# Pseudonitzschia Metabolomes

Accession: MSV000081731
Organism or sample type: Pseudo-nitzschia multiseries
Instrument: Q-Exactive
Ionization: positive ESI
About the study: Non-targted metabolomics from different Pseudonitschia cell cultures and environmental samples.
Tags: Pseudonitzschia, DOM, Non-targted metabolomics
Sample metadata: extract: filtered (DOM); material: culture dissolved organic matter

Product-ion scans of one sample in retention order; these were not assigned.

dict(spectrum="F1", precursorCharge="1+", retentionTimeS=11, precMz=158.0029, ms2={125.0026: 100, 97.0077: 44, 106.9920: 35, 78.9973: 6})

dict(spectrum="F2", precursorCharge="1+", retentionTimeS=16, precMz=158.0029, ms2={125.0026: 100, 97.0077: 44, 106.9921: 37, 78.9973: 6})

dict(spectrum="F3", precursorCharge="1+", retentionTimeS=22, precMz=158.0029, ms2={125.0026: 100, 97.0077: 45, 106.9920: 38, 78.9972: 8})

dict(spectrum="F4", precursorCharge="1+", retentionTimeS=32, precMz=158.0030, ms2={125.0026: 100, 97.0077: 44, 106.9920: 37, 78.9972: 7})

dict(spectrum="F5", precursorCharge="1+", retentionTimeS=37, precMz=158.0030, ms2={125.0027: 100, 97.0077: 45, 106.9920: 37, 78.9973: 6, 98.0602: 3})

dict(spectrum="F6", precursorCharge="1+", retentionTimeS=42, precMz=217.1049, ms2={217.1051: 100, 193.8902: 15, 134.8528: 5, 211.9009: 2, 175.8794: 2, 102.0550: 1, 189.0870: 1, 155.0700: 1, 193.9965: 1, 163.9857: 1})

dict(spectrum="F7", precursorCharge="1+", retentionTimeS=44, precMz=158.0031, ms2={125.0026: 100, 97.0077: 43, 106.9920: 37, 78.9972: 6, 84.9599: 4})

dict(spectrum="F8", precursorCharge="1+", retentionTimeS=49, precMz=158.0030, ms2={125.0026: 100, 97.0077: 43, 106.9920: 38, 78.9972: 6})

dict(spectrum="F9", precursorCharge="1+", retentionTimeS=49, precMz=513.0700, ms2={208.9801: 100, 382.0493: 11, 368.0331: 11, 324.0437: 9, 260.1000: 7, 174.0764: 6, 130.0865: 5, 310.0277: 4, 354.0187: 4, 513.0716: 4})

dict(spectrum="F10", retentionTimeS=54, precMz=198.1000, ms2={139.0703: 100, 138.0664: 43, 174.9852: 5, 112.0589: 5, 111.0554: 4})

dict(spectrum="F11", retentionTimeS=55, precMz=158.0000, ms2={125.0026: 100, 97.0077: 44, 106.9920: 38, 78.9973: 7})

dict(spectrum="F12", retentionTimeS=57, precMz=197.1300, ms2={138.0664: 100, 197.1288: 27, 126.0663: 7, 111.0554: 5})

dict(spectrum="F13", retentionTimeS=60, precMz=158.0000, ms2={125.0027: 100, 97.0077: 45, 106.9921: 37, 78.9973: 7})

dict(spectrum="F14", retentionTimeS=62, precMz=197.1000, ms2={138.0664: 100, 111.0554: 5, 179.1060: 4, 179.0810: 3})

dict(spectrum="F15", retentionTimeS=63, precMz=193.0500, ms2={147.0476: 100, 84.0572: 82, 161.0270: 35, 97.0286: 16, 143.0164: 12, 87.0264: 7, 193.0513: 6, 81.0337: 5})

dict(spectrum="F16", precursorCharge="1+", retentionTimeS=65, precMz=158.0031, ms2={125.0026: 100, 97.0077: 44, 106.9920: 38, 78.9972: 7})

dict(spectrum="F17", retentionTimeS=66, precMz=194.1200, ms2={194.1180: 100, 135.0441: 40, 148.0510: 8, 85.0605: 6, 162.0304: 3, 84.0571: 3, 176.1061: 3, 176.0702: 3, 107.0492: 2, 148.0758: 1})

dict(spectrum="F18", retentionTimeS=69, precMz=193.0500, ms2={147.0476: 100, 84.0572: 80, 161.0270: 34, 97.0286: 16, 143.0163: 14, 87.0264: 7, 193.0493: 6, 81.0337: 5, 99.0443: 4, 147.0806: 4})

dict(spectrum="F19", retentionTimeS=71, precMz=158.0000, ms2={125.0026: 100, 97.0077: 45, 106.9920: 37, 78.9973: 7})

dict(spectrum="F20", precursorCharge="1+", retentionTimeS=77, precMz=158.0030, ms2={125.0026: 100, 97.0077: 43, 106.9920: 37, 78.9972: 7})

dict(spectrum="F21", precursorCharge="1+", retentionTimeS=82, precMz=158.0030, ms2={125.0026: 100, 97.0077: 46, 106.9920: 38, 78.9973: 7})

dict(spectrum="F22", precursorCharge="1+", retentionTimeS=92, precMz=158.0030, ms2={125.0026: 100, 97.0077: 43, 106.9920: 36, 78.9972: 7})

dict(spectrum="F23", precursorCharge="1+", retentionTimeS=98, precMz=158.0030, ms2={125.0026: 100, 97.0077: 44, 106.9920: 38, 78.9973: 7})

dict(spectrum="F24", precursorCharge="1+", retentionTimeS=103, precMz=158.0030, ms2={125.0026: 100, 97.0077: 43, 106.9920: 38, 78.9973: 7})

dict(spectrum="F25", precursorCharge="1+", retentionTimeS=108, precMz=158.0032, ms2={125.0027: 100, 97.0078: 42, 106.9921: 37, 78.9973: 6})

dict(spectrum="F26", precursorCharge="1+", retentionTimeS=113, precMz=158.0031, ms2={125.0027: 100, 97.0078: 43, 106.9921: 37, 78.9973: 6})

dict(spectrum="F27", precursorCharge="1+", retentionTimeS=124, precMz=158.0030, ms2={125.0026: 100, 97.0077: 44, 106.9920: 37, 78.9972: 7})

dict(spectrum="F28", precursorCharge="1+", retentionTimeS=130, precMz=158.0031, ms2={125.0026: 100, 97.0077: 43, 106.9921: 36, 78.9973: 6})

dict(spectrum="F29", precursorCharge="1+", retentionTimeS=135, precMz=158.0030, ms2={125.0026: 100, 97.0077: 43, 106.9920: 37, 78.9973: 7})

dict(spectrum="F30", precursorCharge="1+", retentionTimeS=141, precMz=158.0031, ms2={125.0026: 100, 97.0077: 44, 106.9920: 38, 78.9972: 7})

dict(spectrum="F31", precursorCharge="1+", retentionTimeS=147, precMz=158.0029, ms2={125.0026: 100, 97.0077: 44, 106.9920: 37, 78.9973: 7})

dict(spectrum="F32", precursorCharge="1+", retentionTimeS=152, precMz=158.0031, ms2={125.0026: 100, 97.0077: 45, 106.9920: 37, 78.9973: 7})

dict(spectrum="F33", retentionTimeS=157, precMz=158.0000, ms2={125.0026: 100, 97.0077: 44, 106.9920: 38, 78.9972: 7, 100.0758: 4})

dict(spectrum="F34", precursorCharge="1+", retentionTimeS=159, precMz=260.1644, ms2={260.1646: 100, 242.1754: 29, 224.1652: 7, 96.0808: 4, 197.0814: 3, 198.0847: 2, 206.1542: 1, 179.0711: 1, 169.0861: 1, 82.0373: 1})

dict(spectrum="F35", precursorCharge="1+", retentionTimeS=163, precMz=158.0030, ms2={125.0026: 100, 97.0077: 43, 106.9920: 37, 78.9973: 6})

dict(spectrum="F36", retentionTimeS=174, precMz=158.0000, ms2={125.0026: 100, 97.0077: 42, 106.9920: 37, 78.9972: 6})

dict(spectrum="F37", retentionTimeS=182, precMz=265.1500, ms2={247.1444: 100, 219.1499: 33, 123.0792: 27, 122.0714: 21, 237.1168: 14, 220.0908: 11, 81.0449: 3, 247.1051: 3})

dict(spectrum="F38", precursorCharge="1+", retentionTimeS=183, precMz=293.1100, ms2={293.1068: 100, 219.0703: 74, 275.1385: 14, 275.1018: 4, 247.1447: 4, 233.0861: 4, 159.0807: 2, 261.1235: 2, 243.1121: 2})

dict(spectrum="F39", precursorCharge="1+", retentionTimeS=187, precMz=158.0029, ms2={125.0026: 100, 97.0077: 45, 106.9920: 38, 78.9972: 7})

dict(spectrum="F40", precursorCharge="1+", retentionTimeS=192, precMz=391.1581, ms2={391.1566: 100, 149.0236: 88, 261.1309: 37, 167.0346: 7, 373.1369: 3})

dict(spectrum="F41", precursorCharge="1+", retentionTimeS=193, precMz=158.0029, ms2={125.0026: 100, 97.0077: 45, 106.9920: 38, 78.9973: 7, 140.0529: 5})

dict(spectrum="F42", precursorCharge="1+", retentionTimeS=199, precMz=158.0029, ms2={125.0026: 100, 97.0077: 45, 106.9921: 36, 78.9973: 6})

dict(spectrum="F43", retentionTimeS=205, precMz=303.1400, ms2={303.1404: 100, 245.0997: 58, 217.1051: 41, 285.0867: 7, 271.0726: 2})

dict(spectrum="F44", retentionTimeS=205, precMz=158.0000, ms2={125.0026: 100, 97.0077: 43, 106.9920: 36, 78.9972: 7})

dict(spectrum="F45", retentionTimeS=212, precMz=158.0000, ms2={125.0026: 100, 97.0077: 43, 106.9921: 37, 78.9973: 7})

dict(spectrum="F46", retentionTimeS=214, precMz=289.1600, ms2={289.1620: 100, 271.1079: 12, 257.1287: 12, 229.1342: 1, 175.0757: 1})

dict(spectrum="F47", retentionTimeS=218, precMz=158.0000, ms2={125.0026: 100, 97.0077: 45, 106.9921: 38, 78.9973: 7})

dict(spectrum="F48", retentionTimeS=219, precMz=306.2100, ms2={262.2167: 100, 306.2062: 87, 274.1447: 8, 288.1593: 6, 96.0810: 5, 256.1338: 4, 228.1386: 4})

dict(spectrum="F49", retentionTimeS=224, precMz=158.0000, ms2={125.0026: 100, 97.0077: 45, 106.9920: 36, 78.9973: 6})

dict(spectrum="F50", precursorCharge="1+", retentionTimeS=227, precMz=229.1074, ms2={229.1056: 100, 165.0914: 74, 123.0806: 69, 151.0756: 62, 169.0862: 51, 193.0862: 50, 105.0700: 48, 183.1021: 33, 133.0651: 28, 109.0649: 25})

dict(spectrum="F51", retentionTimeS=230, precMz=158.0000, ms2={125.0026: 100, 97.0078: 46, 106.9921: 37, 78.9973: 6})

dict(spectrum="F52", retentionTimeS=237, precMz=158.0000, ms2={125.0027: 100, 97.0077: 45, 106.9921: 38, 78.9973: 7})

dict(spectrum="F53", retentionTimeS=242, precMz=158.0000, ms2={125.0026: 100, 97.0077: 44, 106.9921: 38, 78.9973: 6})

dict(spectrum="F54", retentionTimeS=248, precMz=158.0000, ms2={125.0026: 100, 97.0077: 45, 106.9920: 37, 78.9973: 7})

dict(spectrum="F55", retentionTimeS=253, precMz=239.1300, ms2={239.1262: 100, 161.0713: 17, 221.1149: 15, 193.0842: 14, 147.0805: 14, 109.0650: 13, 179.1064: 12, 119.0858: 12, 161.0962: 12, 175.0753: 12})

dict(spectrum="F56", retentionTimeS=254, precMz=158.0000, ms2={125.0026: 100, 97.0077: 44, 106.9920: 37, 78.9973: 7, 148.0185: 3})

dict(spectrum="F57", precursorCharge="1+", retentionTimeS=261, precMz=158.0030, ms2={125.0026: 100, 97.0077: 45, 106.9921: 37, 78.9973: 7})

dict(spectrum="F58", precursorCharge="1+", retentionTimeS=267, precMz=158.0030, ms2={125.0026: 100, 97.0077: 44, 106.9920: 36, 78.9972: 7})

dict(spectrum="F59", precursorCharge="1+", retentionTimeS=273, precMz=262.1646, ms2={227.1297: 100, 216.1013: 90, 157.0866: 88, 227.0920: 83, 244.1343: 67, 123.0802: 67, 162.0915: 66, 230.1165: 62, 191.1051: 58, 221.0788: 57})

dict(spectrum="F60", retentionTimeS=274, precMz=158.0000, ms2={125.0026: 100, 97.0077: 42, 106.9920: 37, 124.0464: 14, 78.9973: 7, 102.0333: 7, 111.0385: 6, 133.0516: 4, 111.0445: 4, 115.0410: 3})
